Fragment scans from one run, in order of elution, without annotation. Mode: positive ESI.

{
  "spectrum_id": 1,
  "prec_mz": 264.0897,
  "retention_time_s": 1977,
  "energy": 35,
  "data": [[217.9498, 3], [223.0173, 3], [235.8612, 5], [246.2428, 5], [249.0240, 100], [251.1235, 3]]
}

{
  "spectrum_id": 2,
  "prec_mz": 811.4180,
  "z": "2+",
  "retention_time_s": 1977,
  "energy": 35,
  "data": [[665.8101, 10], [666.4703, 14], [680.0854, 88], [681.0036, 18], [722.5189, 21], [727.7243, 7], [736.2968, 98], [737.0067, 100], [788.1305, 31], [793.1931, 13], [794.1389, 6], [801.7297, 12], [994.5120, 8], [1065.4357, 14], [1164.4937, 29], [1165.5735, 17], [1221.5646, 9], [1222.5342, 7]]
}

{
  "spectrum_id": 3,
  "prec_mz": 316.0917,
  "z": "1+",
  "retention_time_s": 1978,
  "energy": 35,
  "data": [[132.0773, 4], [157.2027, 4], [211.2060, 4], [214.2577, 5], [216.1949, 6], [241.2899, 29], [261.0386, 30], [262.2975, 10], [270.2719, 9], [274.9329, 17], [279.2048, 32], [280.2980, 7], [288.1044, 12], [297.2890, 100], [298.2333, 27], [301.1127, 5], [304.0067, 6], [308.1212, 9]]
}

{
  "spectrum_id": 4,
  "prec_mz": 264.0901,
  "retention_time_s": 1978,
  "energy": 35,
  "data": [[180.0385, 2], [217.9992, 4], [223.0054, 4], [235.8994, 4], [246.1713, 7], [248.9683, 100], [254.8885, 2]]
}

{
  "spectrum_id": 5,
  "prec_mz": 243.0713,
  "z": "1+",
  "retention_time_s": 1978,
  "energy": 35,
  "data": [[95.0776, 8], [148.8156, 5], [155.1681, 9], [158.1823, 8], [171.2220, 8], [173.0999, 5], [180.1062, 6], [187.0773, 15], [200.9219, 22], [201.9663, 100], [206.9935, 18], [210.9550, 5], [214.7546, 13], [219.9450, 8], [225.1603, 83], [225.9468, 8], [227.9995, 10], [234.2251, 30]]
}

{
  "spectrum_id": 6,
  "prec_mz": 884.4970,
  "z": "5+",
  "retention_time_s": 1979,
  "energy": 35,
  "data": [[520.2598, 5], [568.0823, 4], [576.8766, 9], [817.1298, 18], [845.5165, 5], [981.2863, 6], [1019.2554, 3], [1039.4446, 3], [1040.6921, 2], [1089.2208, 100], [1090.7001, 2], [1126.8535, 9], [1152.4873, 6]]
}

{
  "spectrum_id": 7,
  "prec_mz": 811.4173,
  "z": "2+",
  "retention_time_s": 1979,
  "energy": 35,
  "data": [[666.1042, 14], [680.0421, 51], [680.9394, 9], [722.6266, 13], [728.1192, 4], [736.6123, 100], [737.5261, 15], [787.8871, 10], [788.6296, 12], [793.0892, 7], [793.9943, 6], [801.7873, 7], [1065.4899, 8], [1066.4958, 4], [1164.5426, 17], [1165.5555, 10], [1221.5468, 6], [1222.5325, 4]]
}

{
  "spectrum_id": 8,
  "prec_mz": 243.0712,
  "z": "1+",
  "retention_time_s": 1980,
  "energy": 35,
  "data": [[102.1243, 6], [143.0812, 11], [159.0383, 5], [169.0846, 4], [185.2126, 11], [189.0160, 4], [194.9773, 6], [197.1504, 14], [201.8729, 63], [204.8794, 4], [207.1754, 4], [211.1156, 4], [212.0328, 5], [215.0030, 10], [225.1087, 85], [226.1444, 6], [235.2476, 100], [236.0452, 6]]
}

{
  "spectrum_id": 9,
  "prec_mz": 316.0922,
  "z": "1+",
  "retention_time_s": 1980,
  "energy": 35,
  "data": [[113.8723, 2], [132.1080, 11], [218.2047, 4], [222.2661, 4], [236.2673, 10], [241.2350, 12], [255.2339, 4], [261.1122, 13], [262.2677, 20], [266.2057, 2], [269.0760, 2], [270.1316, 6], [273.1333, 4], [275.0311, 3], [279.1700, 65], [280.3362, 14], [297.2722, 100], [298.0714, 8]]
}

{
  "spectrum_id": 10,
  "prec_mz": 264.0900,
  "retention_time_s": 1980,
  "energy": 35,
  "data": [[180.0425, 2], [217.9461, 3], [236.0589, 3], [246.2512, 4], [249.0125, 100]]
}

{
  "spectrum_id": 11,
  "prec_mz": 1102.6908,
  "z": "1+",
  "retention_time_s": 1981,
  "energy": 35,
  "data": [[339.1583, 6], [392.3669, 5], [485.2847, 24], [486.2490, 25], [504.3073, 6], [607.3535, 7], [608.3777, 10], [647.3207, 26], [648.3271, 28], [665.2167, 94], [666.3109, 100], [834.6360, 4], [892.3716, 17], [893.2703, 8], [989.5793, 5], [1044.4043, 27], [1083.6846, 15], [1084.6348, 39]]
}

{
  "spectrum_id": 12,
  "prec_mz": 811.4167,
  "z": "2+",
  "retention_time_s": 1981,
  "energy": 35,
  "data": [[666.0584, 14], [679.8919, 29], [680.5892, 27], [722.3835, 8], [723.0955, 9], [727.7686, 6], [736.5732, 100], [737.4968, 18], [787.8448, 9], [788.6476, 11], [793.1998, 5], [802.0261, 6], [1065.4733, 9], [1066.6497, 4], [1164.5120, 17], [1165.5369, 9], [1221.5189, 8], [1222.4988, 5]]
}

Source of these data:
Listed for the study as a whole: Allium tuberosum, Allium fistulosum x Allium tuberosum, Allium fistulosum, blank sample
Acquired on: LTQ-FT (Thermo Fisher Scientific)
This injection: organism: Allium fistulosum; tissue: leaf; cultivar: Nissatonegi
Dataset: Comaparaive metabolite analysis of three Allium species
